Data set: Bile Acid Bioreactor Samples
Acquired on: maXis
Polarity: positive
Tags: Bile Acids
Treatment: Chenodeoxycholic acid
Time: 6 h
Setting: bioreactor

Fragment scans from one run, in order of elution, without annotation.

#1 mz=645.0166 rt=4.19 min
| Mass | norm. int. |
| --- | --- |
| 645.016 | 100 |
| 245.115 | 99 |
| 229.155 | 95 |
| 344.181 | 65 |
| 416.097 | 63 |
| 235.120 | 41 |
| 474.205 | 41 |
| 227.100 | 41 |
| 244.136 | 41 |
| 588.835 | 41 |
| 230.111 | 39 |
| 230.158 | 39 |
| 393.167 | 39 |
| 215.145 | 38 |
| 503.110 | 35 |
| 243.126 | 35 |
| 187.080 | 34 |
| 483.765 | 33 |
| 632.295 | 33 |
| 247.142 | 32 |
| 345.185 | 32 |
| 466.237 | 31 |
| 312.113 | 30 |
| 639.962 | 30 |

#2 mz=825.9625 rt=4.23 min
| Mass | norm. int. |
| --- | --- |
| 344.182 | 100 |
| 725.419 | 91 |
| 726.423 | 38 |
| 626.351 | 27 |
| 345.189 | 26 |
| 707.410 | 25 |
| 331.158 | 20 |
| 245.113 | 19 |
| 395.260 | 14 |
| 230.111 | 12 |
| 697.421 | 11 |
| 583.319 | 11 |
| 244.129 | 10 |
| 496.312 | 9 |
| 727.406 | 9 |
| 430.230 | 8 |
| 527.279 | 8 |
| 584.329 | 8 |
| 708.432 | 8 |
| 472.241 | 8 |
| 349.172 | 7 |
| 627.356 | 7 |
| 346.190 | 7 |
| 228.125 | 7 |
| 644.018 | 7 |
| 218.089 | 6 |
| 231.110 | 6 |
| 303.168 | 6 |
| 709.407 | 6 |
| 823.377 | 6 |
| 211.155 | 6 |
| 602.757 | 6 |
| 770.357 | 6 |
| 785.309 | 5 |
| 759.450 | 5 |
| 103.061 | 5 |

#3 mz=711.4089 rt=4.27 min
| Mass | norm. int. |
| --- | --- |
| 344.181 | 100 |
| 496.311 | 22 |
| 227.105 | 18 |
| 583.324 | 16 |
| 345.185 | 13 |
| 397.244 | 8 |
| 199.109 | 6 |
| 497.321 | 6 |
| 326.179 | 4 |
| 455.266 | 4 |
| 584.328 | 3 |
| 245.109 | 3 |
| 247.128 | 3 |
| 229.117 | 3 |
| 101.070 | 3 |
| 682.403 | 3 |
| 468.315 | 2 |
| 478.305 | 2 |
| 298.180 | 2 |
| 454.221 | 2 |
| 209.087 | 2 |

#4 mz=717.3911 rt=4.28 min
| Mass | norm. int. |
| --- | --- |
| 245.114 | 100 |
| 409.208 | 39 |
| 583.321 | 34 |
| 508.273 | 29 |
| 607.353 | 28 |
| 246.117 | 16 |
| 381.214 | 14 |
| 344.183 | 14 |
| 227.099 | 11 |
| 509.274 | 10 |
| 410.206 | 8 |
| 244.132 | 8 |
| 608.347 | 8 |
| 584.335 | 8 |
| 310.137 | 8 |
| 247.117 | 7 |
| 480.286 | 7 |
| 120.075 | 7 |
| 345.179 | 7 |
| 481.278 | 7 |
| 556.329 | 6 |
| 682.381 | 6 |
| 510.285 | 6 |
| 683.384 | 6 |
| 428.225 | 5 |
| 229.158 | 5 |
| 456.268 | 5 |
| 395.263 | 5 |
| 199.136 | 5 |
| 169.134 | 5 |
| 326.165 | 4 |
| 355.166 | 4 |
| 367.162 | 4 |
| 206.127 | 4 |
| 391.193 | 4 |
| 581.335 | 4 |

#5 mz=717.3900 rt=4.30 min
| Mass | norm. int. |
| --- | --- |
| 245.114 | 100 |
| 583.323 | 39 |
| 508.276 | 37 |
| 409.209 | 21 |
| 607.347 | 20 |
| 246.115 | 10 |
| 584.329 | 9 |
| 608.346 | 9 |
| 509.278 | 8 |
| 410.211 | 7 |
| 480.278 | 6 |
| 381.213 | 6 |
| 455.260 | 5 |
| 481.280 | 5 |
| 342.179 | 4 |
| 227.105 | 4 |
| 373.169 | 4 |
| 682.394 | 4 |
| 355.165 | 3 |
| 344.181 | 3 |
| 555.341 | 3 |
| 579.341 | 3 |
| 296.201 | 3 |
| 101.070 | 3 |
| 310.139 | 2 |
| 268.198 | 2 |
| 395.269 | 2 |
| 169.137 | 2 |
| 585.333 | 2 |
| 244.128 | 2 |

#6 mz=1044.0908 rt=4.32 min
| Mass | norm. int. |
| --- | --- |
| 245.114 | 100 |
| 827.447 | 21 |
| 828.427 | 16 |
| 246.112 | 12 |
| 829.443 | 7 |
| 965.617 | 6 |
| 926.499 | 6 |
| 583.322 | 5 |
| 373.176 | 5 |
| 337.199 | 5 |
| 546.217 | 4 |
| 713.365 | 4 |
| 868.478 | 4 |
| 862.393 | 4 |
| 927.472 | 4 |
| 247.116 | 4 |
| 342.173 | 4 |
| 344.198 | 4 |
| 584.346 | 4 |

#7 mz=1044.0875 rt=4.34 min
| Mass | norm. int. |
| --- | --- |
| 245.113 | 100 |
| 827.433 | 30 |
| 828.437 | 11 |
| 583.321 | 9 |
| 246.116 | 9 |
| 373.169 | 3 |
| 927.481 | 3 |
| 247.121 | 3 |
| 486.268 | 3 |
| 765.430 | 2 |

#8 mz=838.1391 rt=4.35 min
| Mass | norm. int. |
| --- | --- |
| 245.113 | 100 |
| 653.357 | 20 |
| 583.320 | 16 |
| 246.117 | 13 |
| 654.370 | 9 |
| 453.238 | 8 |
| 455.261 | 8 |
| 215.137 | 6 |
| 655.382 | 6 |
| 456.269 | 5 |
| 540.279 | 5 |
| 344.183 | 5 |
| 644.008 | 5 |
| 537.298 | 5 |
| 355.152 | 5 |
| 827.436 | 4 |
| 230.112 | 4 |
| 584.348 | 4 |
| 585.330 | 4 |
| 638.339 | 4 |
| 341.177 | 4 |
| 342.177 | 4 |
| 409.239 | 4 |
| 828.436 | 4 |
| 472.290 | 3 |
| 373.169 | 3 |
| 457.287 | 3 |
| 428.265 | 3 |
| 586.326 | 3 |
| 793.946 | 3 |
| 496.304 | 3 |
| 132.100 | 3 |
| 326.083 | 3 |
| 636.315 | 3 |
| 781.459 | 3 |

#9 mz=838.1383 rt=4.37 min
| Mass | norm. int. |
| --- | --- |
| 245.114 | 100 |
| 583.318 | 25 |
| 653.367 | 24 |
| 246.116 | 13 |
| 654.362 | 10 |
| 584.330 | 9 |
| 827.435 | 9 |
| 226.118 | 6 |
| 638.350 | 6 |
| 828.432 | 6 |
| 829.438 | 5 |
| 636.350 | 5 |
| 455.262 | 5 |
| 472.305 | 4 |
| 453.241 | 4 |
| 344.179 | 4 |
| 646.349 | 4 |
| 296.192 | 3 |
| 381.252 | 3 |
| 585.360 | 3 |
| 247.118 | 3 |
| 84.046 | 3 |
| 469.233 | 3 |
| 343.192 | 3 |
| 493.273 | 3 |
| 168.085 | 3 |
| 331.156 | 3 |
| 655.358 | 3 |
| 496.262 | 2 |
| 540.279 | 2 |
| 555.325 | 2 |
| 211.141 | 2 |
| 525.299 | 2 |
| 567.321 | 2 |
| 215.140 | 2 |
| 314.185 | 2 |

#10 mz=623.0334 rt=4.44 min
| Mass | norm. int. |
| --- | --- |
| 623.032 | 100 |
| 540.005 | 98 |
| 477.989 | 37 |
| 558.018 | 27 |
| 393.970 | 18 |
| 475.994 | 17 |
| 455.989 | 16 |
| 541.009 | 13 |
| 413.976 | 13 |
| 415.973 | 12 |
| 331.954 | 8 |
| 559.015 | 6 |
| 351.964 | 5 |
| 457.986 | 5 |
| 289.942 | 4 |
| 395.965 | 4 |
| 478.986 | 4 |
| 291.936 | 4 |

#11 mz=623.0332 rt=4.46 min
| Mass | norm. int. |
| --- | --- |
| 623.033 | 100 |
| 540.006 | 99 |
| 477.989 | 34 |
| 558.015 | 28 |
| 393.971 | 20 |
| 455.986 | 19 |
| 475.994 | 19 |
| 413.976 | 14 |
| 415.973 | 12 |
| 331.954 | 12 |
| 541.009 | 8 |
| 351.961 | 7 |
| 457.985 | 6 |
| 478.986 | 5 |
| 353.955 | 5 |
| 291.939 | 4 |

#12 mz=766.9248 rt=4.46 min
| Mass | norm. int. |
| --- | --- |
| 508.275 | 100 |
| 344.183 | 93 |
| 607.346 | 60 |
| 583.321 | 54 |
| 409.208 | 38 |
| 608.346 | 26 |
| 509.282 | 24 |
| 345.182 | 22 |
| 584.324 | 16 |
| 381.215 | 16 |
| 480.282 | 13 |
| 227.100 | 13 |
| 455.265 | 11 |
| 585.327 | 10 |
| 310.140 | 9 |
| 609.351 | 6 |
| 296.201 | 6 |
| 382.213 | 6 |
| 481.287 | 6 |
| 410.209 | 5 |
| 395.265 | 5 |
| 229.155 | 5 |
| 169.134 | 5 |
| 579.340 | 4 |
| 292.134 | 4 |
| 682.396 | 4 |
| 326.172 | 4 |
| 456.265 | 4 |
| 473.293 | 4 |
| 199.105 | 4 |
| 683.398 | 4 |
| 217.134 | 3 |
| 247.137 | 3 |
| 582.876 | 3 |
| 442.248 | 3 |
| 342.199 | 3 |

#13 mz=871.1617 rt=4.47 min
| Mass | norm. int. |
| --- | --- |
| 344.182 | 100 |
| 345.184 | 24 |
| 653.359 | 19 |
| 245.112 | 17 |
| 654.364 | 15 |
| 583.320 | 14 |
| 584.335 | 13 |
| 655.372 | 8 |
| 782.464 | 7 |
| 326.206 | 7 |
| 809.406 | 7 |
| 215.146 | 6 |
| 638.358 | 6 |
| 687.189 | 6 |
| 201.126 | 5 |
| 555.338 | 5 |
| 816.836 | 5 |
| 227.106 | 5 |
| 541.286 | 5 |
| 395.271 | 5 |
| 277.149 | 5 |
| 191.086 | 5 |
| 670.033 | 5 |
| 338.147 | 5 |
| 453.239 | 5 |

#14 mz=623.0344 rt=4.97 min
| Mass | norm. int. |
| --- | --- |
| 540.006 | 100 |
| 623.033 | 90 |
| 477.989 | 39 |
| 558.017 | 31 |
| 455.990 | 21 |
| 475.994 | 21 |
| 393.969 | 16 |
| 415.973 | 14 |
| 541.006 | 14 |
| 413.979 | 12 |
| 331.954 | 10 |
| 351.960 | 8 |
| 457.984 | 7 |
| 289.943 | 7 |
| 559.020 | 6 |
| 333.949 | 5 |
| 478.990 | 5 |
| 290.926 | 5 |
| 395.966 | 4 |
| 291.940 | 4 |
| 353.955 | 3 |

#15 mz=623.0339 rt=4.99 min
| Mass | norm. int. |
| --- | --- |
| 623.032 | 100 |
| 540.008 | 91 |
| 477.990 | 36 |
| 558.018 | 33 |
| 393.972 | 22 |
| 475.997 | 20 |
| 455.986 | 18 |
| 413.979 | 13 |
| 415.972 | 13 |
| 541.010 | 12 |
| 331.955 | 9 |
| 351.961 | 8 |
| 289.942 | 5 |
| 269.935 | 5 |
| 353.954 | 5 |
| 333.953 | 5 |
| 352.943 | 4 |
| 395.966 | 4 |
| 457.985 | 4 |
| 125.994 | 4 |
| 373.962 | 4 |
| 559.018 | 3 |
| 287.950 | 3 |

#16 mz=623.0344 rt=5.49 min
| Mass | norm. int. |
| --- | --- |
| 623.031 | 100 |
| 540.007 | 92 |
| 477.992 | 42 |
| 558.015 | 29 |
| 455.984 | 23 |
| 475.993 | 22 |
| 393.970 | 17 |
| 413.977 | 16 |
| 415.971 | 14 |
| 541.008 | 12 |
| 331.953 | 8 |
| 351.963 | 7 |
| 478.991 | 5 |
| 125.993 | 5 |
| 457.980 | 5 |
| 289.947 | 5 |
| 559.027 | 4 |
| 353.954 | 4 |
| 349.970 | 4 |
| 269.936 | 3 |
| 311.949 | 3 |

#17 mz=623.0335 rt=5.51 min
| Mass | norm. int. |
| --- | --- |
| 623.033 | 100 |
| 540.007 | 96 |
| 477.989 | 42 |
| 558.018 | 36 |
| 393.971 | 26 |
| 475.993 | 23 |
| 455.988 | 19 |
| 415.973 | 16 |
| 413.977 | 14 |
| 541.009 | 12 |
| 331.954 | 8 |
| 351.963 | 8 |
| 457.980 | 7 |
| 289.944 | 6 |
| 333.950 | 6 |
| 291.938 | 5 |
| 478.985 | 5 |
| 395.967 | 5 |
| 329.960 | 4 |
| 559.021 | 4 |
| 353.957 | 4 |
| 269.939 | 4 |
| 373.966 | 4 |
| 311.943 | 4 |

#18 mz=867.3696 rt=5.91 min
| Mass | norm. int. |
| --- | --- |
| 453.168 | 100 |
| 454.170 | 26 |
| 455.169 | 16 |
| 101.026 | 6 |
| 437.192 | 5 |
| 367.122 | 5 |

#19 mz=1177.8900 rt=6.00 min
| Mass | norm. int. |
| --- | --- |
| 357.278 | 100 |
| 375.289 | 34 |
| 358.282 | 27 |
| 785.592 | 11 |
| 376.293 | 9 |
| 786.594 | 6 |
| 393.299 | 5 |
| 359.285 | 3 |
| 749.570 | 2 |

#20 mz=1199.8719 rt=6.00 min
| Mass | norm. int. |
| --- | --- |
| 415.282 | 100 |
| 433.292 | 32 |
| 416.285 | 26 |
| 807.575 | 19 |
| 434.296 | 10 |
| 808.576 | 9 |
| 357.279 | 4 |
| 417.285 | 4 |
| 809.582 | 2 |

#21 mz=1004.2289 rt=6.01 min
| Mass | norm. int. |
| --- | --- |
| 415.281 | 100 |
| 357.276 | 90 |
| 416.284 | 24 |
| 433.298 | 22 |
| 611.432 | 20 |
| 358.283 | 19 |
| 807.587 | 15 |
| 805.525 | 14 |
| 611.925 | 12 |
| 359.285 | 11 |
| 806.508 | 9 |
| 375.286 | 8 |
| 417.287 | 7 |
| 796.087 | 7 |
| 786.544 | 6 |
| 808.629 | 6 |
| 612.399 | 6 |
| 769.049 | 6 |
| 590.394 | 5 |
| 612.446 | 5 |
| 216.052 | 5 |
| 778.078 | 5 |
| 796.560 | 5 |

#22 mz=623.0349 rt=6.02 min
| Mass | norm. int. |
| --- | --- |
| 623.032 | 100 |
| 540.006 | 91 |
| 477.989 | 35 |
| 558.018 | 31 |
| 475.992 | 20 |
| 393.970 | 19 |
| 455.986 | 15 |
| 413.977 | 15 |
| 415.971 | 13 |
| 541.012 | 10 |
| 331.953 | 9 |
| 351.958 | 6 |
| 289.943 | 5 |
| 457.982 | 4 |
| 353.954 | 4 |
| 395.967 | 4 |
| 291.940 | 4 |
| 478.990 | 3 |
| 269.936 | 3 |

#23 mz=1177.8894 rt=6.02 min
| Mass | norm. int. |
| --- | --- |
| 357.278 | 100 |
| 375.290 | 37 |
| 358.281 | 28 |
| 785.589 | 10 |
| 376.292 | 8 |
| 786.616 | 6 |
| 359.282 | 5 |
| 393.301 | 4 |
| 749.565 | 2 |

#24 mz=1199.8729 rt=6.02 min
| Mass | norm. int. |
| --- | --- |
| 415.280 | 100 |
| 416.285 | 33 |
| 433.292 | 29 |
| 808.588 | 10 |
| 807.582 | 9 |
| 434.292 | 7 |
| 808.548 | 4 |
| 417.289 | 4 |
| 749.857 | 3 |
| 234.011 | 2 |

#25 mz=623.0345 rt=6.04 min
| Mass | norm. int. |
| --- | --- |
| 623.034 | 100 |
| 540.006 | 95 |
| 477.990 | 36 |
| 558.015 | 30 |
| 475.997 | 20 |
| 393.971 | 19 |
| 455.987 | 18 |
| 415.972 | 12 |
| 541.012 | 12 |
| 413.975 | 10 |
| 331.955 | 8 |
| 457.980 | 8 |
| 351.962 | 6 |
| 289.944 | 6 |
| 353.954 | 5 |
| 478.990 | 5 |
| 559.020 | 5 |
| 395.964 | 4 |
| 287.946 | 4 |
| 125.990 | 4 |
| 349.966 | 4 |
| 291.941 | 4 |

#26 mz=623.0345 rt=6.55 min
| Mass | norm. int. |
| --- | --- |
| 623.033 | 100 |
| 540.006 | 92 |
| 477.989 | 35 |
| 558.015 | 31 |
| 393.971 | 21 |
| 455.988 | 16 |
| 475.996 | 15 |
| 413.977 | 15 |
| 541.011 | 14 |
| 415.974 | 11 |
| 331.956 | 8 |
| 351.960 | 7 |
| 289.944 | 7 |
| 395.964 | 6 |
| 457.982 | 5 |
| 353.959 | 5 |
| 125.992 | 4 |
| 352.948 | 4 |
| 291.940 | 4 |
| 559.014 | 4 |
| 456.980 | 4 |
| 478.984 | 4 |
| 329.963 | 4 |

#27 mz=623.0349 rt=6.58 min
| Mass | norm. int. |
| --- | --- |
| 623.032 | 100 |
| 540.005 | 99 |
| 477.989 | 41 |
| 558.017 | 31 |
| 475.993 | 20 |
| 393.971 | 18 |
| 455.985 | 17 |
| 415.971 | 15 |
| 413.976 | 13 |
| 541.010 | 12 |
| 331.953 | 10 |
| 351.957 | 8 |
| 353.953 | 7 |
| 289.945 | 6 |
| 269.937 | 5 |
| 416.959 | 5 |
| 457.982 | 5 |
| 290.927 | 4 |
| 373.967 | 4 |
| 559.017 | 4 |
| 414.977 | 4 |
| 352.949 | 4 |
| 309.952 | 3 |

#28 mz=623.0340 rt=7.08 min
| Mass | norm. int. |
| --- | --- |
| 623.032 | 100 |
| 540.007 | 89 |
| 477.990 | 35 |
| 558.017 | 31 |
| 455.989 | 24 |
| 393.970 | 22 |
| 475.996 | 19 |
| 415.973 | 15 |
| 413.979 | 13 |
| 541.008 | 12 |
| 331.954 | 9 |
| 289.939 | 7 |
| 353.956 | 6 |
| 457.987 | 6 |
| 351.964 | 6 |
| 287.946 | 5 |
| 352.951 | 4 |
| 478.991 | 4 |
| 290.926 | 4 |
| 329.958 | 4 |
| 373.957 | 4 |
| 292.921 | 4 |
| 125.991 | 4 |
| 309.950 | 4 |
| 291.941 | 4 |
| 395.966 | 3 |

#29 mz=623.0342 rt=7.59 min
| Mass | norm. int. |
| --- | --- |
| 623.033 | 100 |
| 540.006 | 99 |
| 477.988 | 36 |
| 558.019 | 34 |
| 475.993 | 25 |
| 455.987 | 23 |
| 393.973 | 22 |
| 415.972 | 17 |
| 413.977 | 16 |
| 331.955 | 12 |
| 541.007 | 11 |
| 351.961 | 10 |
| 289.944 | 5 |
| 291.936 | 5 |
| 353.955 | 5 |
| 457.990 | 5 |
| 125.993 | 5 |
| 478.977 | 4 |
| 267.939 | 4 |
| 395.962 | 4 |

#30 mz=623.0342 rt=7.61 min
| Mass | norm. int. |
| --- | --- |
| 540.006 | 100 |
| 623.034 | 91 |
| 477.990 | 48 |
| 558.017 | 36 |
| 475.994 | 21 |
| 455.985 | 20 |
| 415.972 | 20 |
| 393.971 | 18 |
| 413.979 | 15 |
| 541.010 | 13 |
| 331.957 | 10 |
| 289.941 | 7 |
| 351.960 | 7 |
| 457.983 | 7 |
| 269.939 | 7 |
| 559.024 | 6 |
| 291.939 | 5 |
| 353.955 | 5 |
| 395.961 | 5 |
| 287.948 | 5 |
| 478.991 | 5 |
| 373.964 | 5 |
| 333.950 | 4 |
| 411.980 | 4 |
| 329.958 | 4 |
| 248.979 | 4 |
| 290.929 | 4 |
| 391.976 | 3 |
